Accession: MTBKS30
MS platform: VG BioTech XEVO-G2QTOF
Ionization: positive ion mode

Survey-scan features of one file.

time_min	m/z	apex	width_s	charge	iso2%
3.34	111.982	1.4e2	2	-	-
3.35	375.068	4.0e2	4	-	-
3.35	171.020	3.2e2	3	-	-
3.35	171.140	2.1e2	2	-	-
3.35	355.103	1.7e2	6	-	-
3.35	375.059	3.3e2	3	-	-
3.35	199.987	2.2e2	1	-	-
3.35	129.055	1.2e2	3	-	-
3.36	429.028	2.5e2	2	-	-
3.36	359.173	1.2e2	4	-	-
3.36	197.117	3.0e2	1	-	-
3.36	171.023	2.6e2	3	-	-
3.36	202.950	2.4e2	3	-	-
3.36	307.089	2.3e2	3	-	-
3.36	230.945	1.6e2	2	-	-
3.36	153.126	1.4e2	5	-	-
3.36	98.982	1.4e2	4	-	-
3.37	128.951	3.8e2	10	-	-
3.37	308.090	2.2e2	2	-	-
3.37	167.104	1.4e2	3	-	-
3.37	89.504	1.5e2	2	-	-
3.37	182.985	3.5e2	7	-	-
3.37	175.148	3.1e2	4	-	-
3.37	148.059	1.6e2	5	-	-
3.37	102.035	1.3e2	3	-	-
3.40	227.163	3.8e2	4	-	-
3.40	191.144	3.5e2	4	-	-
3.40	151.113	1.9e2	3	-	-
3.40	173.128	1.6e2	4	-	-
3.40	442.124	1.8e2	2	-	-
3.40	159.961	1.8e2	3	-	-
3.40	208.068	1.6e2	6	-	-
3.40	151.108	1.6e2	1	-	-
3.41	427.173	3.7e2	2	-	-
3.41	191.139	1.6e2	4	-	-
3.42	171.144	1.3e2	4	-	-
3.42	149.928	1.4e2	2	-	-
3.42	130.050	1.4e2	5	-	-
3.43	404.158	2.0e2	2	-	-
3.43	154.989	1.8e2	4	-	-
3.43	757.221	1.7e2	1	-	-
3.43	183.101	1.4e2	2	-	-
3.44	113.965	1.9e2	5	-	-
3.44	208.072	1.3e2	2	-	-
3.44	130.008	2.9e2	14	-	-
3.44	98.984	1.3e2	3	-	-
3.44	147.044	2.9e2	5	-	-
3.44	142.122	1.5e2	2	-	-
3.45	169.977	3.7e2	13	-	-
3.45	202.952	2.9e2	2	-	-
3.45	112.019	2.7e2	9	-	-
3.45	141.960	1.8e2	5	-	-
3.45	415.256	1.7e2	2	-	-
3.45	171.148	1.5e2	1	-	-
3.45	89.507	1.2e2	4	-	-
3.46	308.090	2.8e2	2	-	-
3.46	111.984	1.4e2	3	-	-
3.46	709.196	1.4e2	2	-	-
3.46	430.230	1.3e2	2	-	-
3.46	451.161	2.5e2	2	-	-
3.46	163.111	2.1e2	3	-	-
3.46	147.931	1.2e2	2	-	-
3.47	225.148	2.6e2	2	-	-
3.47	432.272	2.1e2	3	-	-
3.47	149.095	1.8e2	4	-	-
3.47	387.201	2.2e2	3	-	-
3.47	199.990	1.9e2	5	-	-
3.47	123.080	1.5e2	2	-	-
3.47	517.132	1.2e2	3	-	-
3.48	189.126	3.4e2	2	-	-
3.48	216.122	1.4e2	2	-	-
3.48	133.102	1.4e2	2	-	-
3.48	425.160	3.6e2	2	-	-
3.48	167.105	1.9e2	5	-	-
3.49	186.957	4.0e2	4	-	-
3.49	400.210	1.3e2	3	-	-
3.49	165.091	2.0e2	3	-	-
3.49	153.124	1.8e2	3	-	-
3.49	98.511	1.8e2	2	-	-
3.50	859.237	2.2e2	2	-	-
3.51	202.952	2.3e2	5	-	-
3.51	143.038	2.2e2	1	-	-
3.51	186.984	1.4e2	2	-	-
3.51	215.074	3.4e2	5	-	-
3.51	137.095	2.5e2	2	-	-
3.51	154.993	1.4e2	5	-	-
3.52	147.045	1.6e2	2	-	-
3.52	107.084	1.5e2	1	-	-
3.52	191.086	1.4e2	4	-	-
3.53	757.224	1.4e2	7	-	-
3.53	153.129	1.4e2	6	-	-
3.53	197.119	2.7e2	4	-	-
3.56	169.086	1.6e2	3	-	-
3.56	156.968	1.2e2	8	-	-
3.57	169.977	3.9e2	11	-	-
3.57	421.144	1.5e2	2	-	-
3.57	89.507	1.4e2	3	-	-
3.57	199.988	2.0e2	5	-	-
3.57	179.071	1.6e2	2	-	-
3.58	919.238	1.9e2	2	-	-
